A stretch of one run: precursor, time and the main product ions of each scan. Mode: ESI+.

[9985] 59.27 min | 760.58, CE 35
STRONG (over 25%)	546.79, 742.74
WEAK (up to 25%)	547.90, 742.11, 743.89

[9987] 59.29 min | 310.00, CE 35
STRONG (over 25%)	274.02, 281.80, 291.82
WEAK (up to 25%)	99.88, 137.92, 263.74, 301.00

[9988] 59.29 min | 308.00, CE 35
STRONG (over 25%)	265.72, 279.80, 289.83
WEAK (up to 25%)	180.81, 222.74, 239.79, 249.96

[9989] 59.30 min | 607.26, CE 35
STRONG (over 25%)	606.90

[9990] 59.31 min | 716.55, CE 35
STRONG (over 25%)	502.79, 698.83
WEAK (up to 25%)	414.83, 503.95, 698.22, 699.89

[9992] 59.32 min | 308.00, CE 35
STRONG (over 25%)	213.96, 289.80, 290.73
WEAK (up to 25%)	235.10

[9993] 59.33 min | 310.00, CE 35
STRONG (over 25%)	281.70

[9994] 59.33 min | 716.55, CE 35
STRONG (over 25%)	502.82, 698.68
WEAK (up to 25%)	503.93, 699.82

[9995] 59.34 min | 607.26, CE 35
STRONG (over 25%)	606.87

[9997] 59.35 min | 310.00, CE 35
STRONG (over 25%)	122.83, 193.85, 274.93, 292.90

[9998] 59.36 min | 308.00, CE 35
STRONG (over 25%)	217.83, 279.76, 280.96, 286.78, 289.79, 290.71
WEAK (up to 25%)	230.99, 248.76, 287.79

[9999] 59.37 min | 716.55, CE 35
STRONG (over 25%)	502.78, 698.73
WEAK (up to 25%)	414.85, 503.88, 698.06, 699.87, 716.84

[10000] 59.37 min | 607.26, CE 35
STRONG (over 25%)	606.86

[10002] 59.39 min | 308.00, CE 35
STRONG (over 25%)	219.86, 248.78, 272.20, 289.69
WEAK (up to 25%)	266.79

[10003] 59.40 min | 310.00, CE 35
STRONG (over 25%)	226.83, 268.71, 292.81
WEAK (up to 25%)	278.84, 282.85

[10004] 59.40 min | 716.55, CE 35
STRONG (over 25%)	502.78, 698.69
WEAK (up to 25%)	503.86, 699.81, 716.95

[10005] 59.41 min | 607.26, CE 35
STRONG (over 25%)	606.87

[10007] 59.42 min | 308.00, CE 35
STRONG (over 25%)	272.21, 289.76
WEAK (up to 25%)	290.70

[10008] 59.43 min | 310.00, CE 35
STRONG (over 25%)	249.78, 288.71, 289.85
WEAK (up to 25%)	293.00

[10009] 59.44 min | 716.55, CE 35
STRONG (over 25%)	502.78, 698.69
WEAK (up to 25%)	503.81, 699.73

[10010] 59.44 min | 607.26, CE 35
STRONG (over 25%)	606.90

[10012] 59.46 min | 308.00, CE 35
STRONG (over 25%)	289.91
WEAK (up to 25%)	261.76, 302.81

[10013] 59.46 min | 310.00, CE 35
STRONG (over 25%)	282.77, 288.29, 291.86
WEAK (up to 25%)	284.10

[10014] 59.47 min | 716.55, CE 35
STRONG (over 25%)	502.86, 698.74
WEAK (up to 25%)	503.79, 698.09, 699.84

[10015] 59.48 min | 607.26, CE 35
STRONG (over 25%)	606.89

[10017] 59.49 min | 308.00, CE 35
STRONG (over 25%)	289.20, 289.85, 290.81

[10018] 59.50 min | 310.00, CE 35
STRONG (over 25%)	279.84, 281.78, 291.77, 292.85
WEAK (up to 25%)	155.80, 251.77, 263.95, 268.76, 299.69

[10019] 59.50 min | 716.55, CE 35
STRONG (over 25%)	502.83, 698.68
WEAK (up to 25%)	503.95, 699.77

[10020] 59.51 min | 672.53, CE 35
STRONG (over 25%)	458.82, 654.75
WEAK (up to 25%)	459.92, 654.05, 655.71

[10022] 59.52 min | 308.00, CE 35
STRONG (over 25%)	281.04, 289.81
WEAK (up to 25%)	282.15

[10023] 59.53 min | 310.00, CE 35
STRONG (over 25%)	269.74, 281.94, 300.07
WEAK (up to 25%)	229.08, 282.71

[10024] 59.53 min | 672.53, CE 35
STRONG (over 25%)	458.77, 654.67
WEAK (up to 25%)	459.94, 655.72, 672.85

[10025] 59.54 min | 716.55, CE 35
STRONG (over 25%)	502.76, 698.75
WEAK (up to 25%)	503.84, 698.07, 699.74

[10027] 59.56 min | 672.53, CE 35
STRONG (over 25%)	458.84, 654.68
WEAK (up to 25%)	459.85, 655.84, 672.80

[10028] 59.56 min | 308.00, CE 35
STRONG (over 25%)	289.74
WEAK (up to 25%)	217.78, 248.88, 290.83

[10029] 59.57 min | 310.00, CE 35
STRONG (over 25%)	198.88, 250.88, 291.79
WEAK (up to 25%)	208.86, 213.77, 251.84, 277.77, 281.73, 282.86, 302.91

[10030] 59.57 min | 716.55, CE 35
STRONG (over 25%)	502.81, 698.71
WEAK (up to 25%)	503.88, 698.10, 699.75

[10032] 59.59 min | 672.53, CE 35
STRONG (over 25%)	458.85, 654.72
WEAK (up to 25%)	459.85, 654.11, 655.77

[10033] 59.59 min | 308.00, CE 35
STRONG (over 25%)	249.75, 289.74, 290.86
WEAK (up to 25%)	206.76, 265.77

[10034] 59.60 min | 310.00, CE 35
STRONG (over 25%)	274.93, 282.86, 291.77, 293.11
WEAK (up to 25%)	151.80, 268.87, 289.22

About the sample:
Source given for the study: Solanum lycopersicum
Mass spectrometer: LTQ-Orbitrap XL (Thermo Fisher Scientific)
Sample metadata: tissue: fruit; organism: Solanum lycopersicum; ecotype: Micro-Tom
Dataset: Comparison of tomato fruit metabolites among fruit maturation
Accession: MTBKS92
